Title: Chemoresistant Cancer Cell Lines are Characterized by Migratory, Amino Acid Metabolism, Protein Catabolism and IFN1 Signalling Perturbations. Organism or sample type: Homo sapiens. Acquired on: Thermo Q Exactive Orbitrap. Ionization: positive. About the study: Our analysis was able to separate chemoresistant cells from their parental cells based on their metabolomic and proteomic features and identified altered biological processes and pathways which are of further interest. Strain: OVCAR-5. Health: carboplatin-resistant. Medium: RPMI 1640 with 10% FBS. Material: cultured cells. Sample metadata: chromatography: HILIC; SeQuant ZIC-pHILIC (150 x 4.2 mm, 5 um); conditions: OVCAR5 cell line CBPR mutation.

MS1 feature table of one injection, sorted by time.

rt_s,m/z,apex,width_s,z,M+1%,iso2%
1661,146.9737,6.9e5,10,-,-,-
1662,453.4295,1.6e6,13,-,-,-
1662,342.2653,1.1e6,17,-,-,-
1662,506.7083,7.7e5,12,-,-,-
1662,460.2932,6.9e5,20,-,-,-
1663,227.0864,6.3e5,9,-,-,-
1664,464.3346,1.3e6,23,-,-,-
1664,340.3148,8.8e5,12,-,-,-
1665,343.3051,8.9e5,6,-,-,-
1665,85.0639,8.6e5,46,-,-,-
1665,469.3388,5.5e5,6,-,-,-
1666,384.2206,7.5e5,10,-,-,-
1666,348.2565,7.1e5,11,-,-,-
1667,351.7518,1.8e6,18,-,-,-
1667,331.2538,1.7e6,13,-,-,-
1667,277.2295,1.2e6,16,-,-,-
1667,236.0733,6.0e5,5,-,-,-
1670,123.0552,7.2e5,38,-,-,-
1671,374.2364,7.2e5,19,-,-,-
1675,145.0013,1.1e6,8,-,-,-
1677,144.9663,1.1e6,15,-,-,-
1677,257.1503,9.3e5,33,-,-,-
1677,145.0299,9.9e5,10,-,-,-
1677,158.0966,6.0e5,16,-,-,-
1677,147.0286,5.5e5,8,-,-,-
1680,145.0073,6.2e5,7,-,-,-
1680,151.0965,5.9e5,21,-,-,-
1683,118.0863,1.7e6,45,-,-,-
1685,162.9845,6.7e5,25,-,-,-
1686,194.0845,6.5e5,11,-,-,-
1687,145.0260,1.8e6,11,-,-,-
1687,147.0255,7.4e5,11,-,-,-
1688,156.0765,6.7e5,14,-,-,-
1688,186.0089,6.6e5,11,-,-,-
1689,414.7804,1.3e6,6,-,-,-
1689,227.1874,6.2e5,6,-,-,-
1691,144.9666,2.3e6,8,-,-,-
1693,146.9996,1.3e6,11,-,-,-
1693,212.0845,6.7e5,6,-,-,-
1694,112.0870,2.2e6,49,-,-,-
1694,303.9677,1.0e6,29,-,-,-
1694,233.9240,8.0e5,4,-,-,-
1694,106.0863,7.1e5,48,-,-,-
1696,215.0354,2.7e6,45,-,-,-
1696,217.0333,1.2e6,40,-,-,-
1696,235.9220,1.2e6,4,-,-,-
1696,106.9570,7.3e5,7,-,-,-
1698,137.0711,6.1e5,34,-,-,-
1699,233.9390,9.9e5,17,-,-,-
1700,147.0030,2.0e6,9,-,-,-
1702,340.2383,7.7e5,8,-,-,-
1702,391.2837,6.5e5,35,-,-,-
1704,105.9574,7.2e5,15,-,-,-
1705,472.3762,6.2e5,7,-,-,-
1707,500.7130,7.1e5,6,-,-,-
1707,175.1192,6.2e5,24,-,-,-
1708,146.9586,2.5e6,6,-,-,-
1708,305.9659,8.6e5,34,-,-,-
1708,212.1056,7.6e5,21,-,-,-
1709,146.9995,2.9e6,13,-,-,-
1709,162.9847,6.6e5,6,-,-,-
1710,145.0071,2.5e6,5,-,-,-
1711,128.9533,8.4e5,29,-,-,-
1711,221.0343,8.0e5,30,-,-,-
1711,148.9873,6.4e5,11,-,-,-
1712,702.4960,1.1e6,42,-,-,-
1712,453.8449,6.2e5,7,-,-,-
1713,498.4016,1.9e6,36,-,-,-
1714,419.0564,2.1e6,26,-,-,-
1714,515.2659,1.7e6,42,-,-,-
1714,120.9822,8.5e5,33,-,-,-
1715,105.9574,9.4e5,6,-,-,-
1716,145.8690,1.5e6,28,-,-,-
1719,324.8655,9.8e5,21,-,-,-
1719,129.9582,9.7e5,25,-,-,-
1720,317.8436,9.7e5,27,-,-,-
1721,144.9572,2.8e6,16,-,-,-
1721,322.8275,1.1e6,17,-,-,-
1721,153.8592,9.5e5,29,-,-,-
1723,359.8350,1.3e6,25,-,-,-
1723,416.7795,7.6e5,8,-,-,-
1723,130.9661,6.8e5,8,-,-,-
1724,146.9573,2.9e6,6,-,-,-
1724,133.9596,1.3e6,24,-,-,-
1725,331.1270,1.5e6,16,-,-,-
1726,146.9641,3.4e6,9,-,-,-
1726,326.8635,9.8e5,10,-,-,-
1727,421.0547,1.8e6,52,-,-,-
1728,151.8615,1.2e6,25,-,-,-
1728,221.0344,1.0e6,19,-,-,-
1729,289.0969,3.0e6,43,-,-,-
1729,291.0953,1.6e6,48,-,-,-
1730,313.8470,1.6e6,20,-,-,-
1730,228.9108,1.6e6,36,-,-,-
1731,315.8453,2.4e6,15,-,-,-
1732,103.9431,6.9e5,7,-,-,-
1732,145.0235,2.1e6,3,-,-,-
1732,145.8687,1.4e6,7,-,-,-
1733,324.8656,1.1e6,13,-,-,-
1734,322.8672,1.1e6,34,-,-,-
1735,147.0285,2.4e6,49,-,-,-
1737,145.0105,2.2e6,15,-,-,-
1737,268.9044,2.1e6,26,-,-,-
1737,148.9874,9.7e5,6,-,-,-
1737,92.0582,8.0e5,34,-,-,-
1738,147.0253,2.2e6,25,-,-,-
1738,476.3291,2.1e6,66,-,-,-
1739,147.0057,2.8e6,7,-,-,-
1739,246.8762,2.2e6,83,-,-,-
1739,210.8987,1.9e6,54,-,-,-
1739,270.9023,1.8e6,41,-,-,-
1739,212.8971,1.7e6,58,-,-,-
1740,133.9596,1.3e6,44,-,-,-
1740,317.8432,1.3e6,11,-,-,-
1740,357.8367,1.0e6,10,-,-,-
1740,121.9619,8.6e5,8,-,-,-
1741,146.9349,2.0e6,99,-,-,-
1742,106.9569,1.2e6,49,-,-,-
1743,105.9574,1.0e6,30,-,-,-
1743,498.4016,9.2e5,6,-,-,-
1746,697.5410,1.0e6,15,-,-,-
1746,322.8673,9.7e5,5,-,-,-
1747,146.9320,2.2e6,58,-,-,-
1747,132.1019,8.8e5,16,-,-,-
1747,221.0343,8.5e5,10,-,-,-
1748,359.8351,8.8e5,9,-,-,-
1749,131.9615,3.1e6,58,-,-,-
1749,145.8686,3.1e6,13,-,-,-
1749,144.1038,2.8e6,14,-,-,-
1749,147.0256,1.8e6,31,-,-,-
1749,151.8615,1.4e6,27,-,-,-
1749,146.0837,1.3e6,11,-,-,-
1749,129.9580,1.1e6,39,-,-,-
1749,120.9821,6.3e5,9,-,-,-
1750,233.9241,1.4e6,15,-,-,-
1750,372.7518,8.1e5,10,-,-,-
1753,145.0107,1.3e6,9,-,-,-
1754,333.8111,2.4e6,89,-,-,-
1754,326.8635,9.7e5,15,-,-,-
1755,272.2331,7.1e5,15,-,-,-
1756,498.4014,1.2e6,65,-,-,-
1758,130.9661,7.7e5,6,-,-,-
1763,424.7416,1.3e6,52,-,-,-
1763,146.9640,2.3e6,9,-,-,-
1764,453.8451,9.8e5,12,-,-,-
1765,233.9241,1.3e6,24,-,-,-
1766,146.9563,2.6e6,19,-,-,-
1767,228.9108,6.3e5,9,-,-,-
1768,335.8090,1.8e6,18,-,-,-
1768,373.2322,5.5e5,5,-,-,-
1769,331.8132,1.8e6,43,-,-,-
1769,291.0953,1.1e6,27,-,-,-
1770,105.9574,8.1e5,25,-,-,-
1772,153.8592,1.1e6,81,-,-,-
1773,383.2173,8.1e5,16,-,-,-
1774,370.7532,7.3e5,9,-,-,-
1775,351.2500,1.0e6,17,-,-,-
1776,92.0585,6.8e5,15,-,-,-
1777,146.9620,3.5e6,8,-,-,-
1777,144.9546,1.6e6,14,-,-,-
1778,233.9392,1.3e6,15,-,-,-
1778,145.0119,1.0e6,13,-,-,-
1779,147.0036,3.1e6,5,-,-,-
1780,187.9990,6.9e5,6,-,-,-
1780,287.8152,5.7e5,5,-,-,-
1782,145.0080,2.7e6,5,-,-,-
1783,146.9999,3.2e6,14,-,-,-
1783,235.9220,2.1e6,8,-,-,-
1783,146.9642,1.7e6,7,-,-,-
1783,147.0256,1.6e6,46,-,-,-
1783,233.9535,7.9e5,6,-,-,-
1784,212.1055,7.5e5,5,-,-,-
1784,419.7733,6.0e5,9,-,-,-
1784,146.9568,2.2e6,15,-,-,-
1787,146.9738,1.2e6,6,-,-,-
1787,391.2838,6.9e5,5,-,-,-
1793,313.8473,6.2e5,7,-,-,-
1794,146.9626,1.5e6,8,-,-,-
1794,146.9318,1.5e6,18,-,-,-
1794,168.0688,1.1e6,5,-,-,-
1794,233.9544,6.3e5,5,-,-,-
1797,373.2331,9.4e5,8,-,-,-
1798,133.9596,8.6e5,24,-,-,-
1798,391.2845,8.2e5,11,-,-,-
1799,326.8231,7.1e5,17,-,-,-
1801,233.9391,1.2e6,7,-,-,-
1801,272.2332,7.9e5,38,-,-,-
1801,356.2794,6.4e5,15,-,-,-
1801,92.0583,5.7e5,78,-,-,-
1802,144.9597,3.0e6,10,-,-,-
1803,144.9340,2.2e6,36,-,-,-
1803,702.4963,1.2e6,117,-,-,-
1804,341.7639,6.8e5,10,-,-,-
1804,105.9574,6.7e5,15,-,-,-
1805,145.0059,2.7e6,13,-,-,-
1805,147.0049,1.2e6,12,-,-,-
1805,106.9570,7.5e5,41,-,-,-
1808,387.2485,9.0e5,18,-,-,-
1811,146.9998,3.3e6,13,-,-,-
1811,146.9641,2.5e6,8,-,-,-
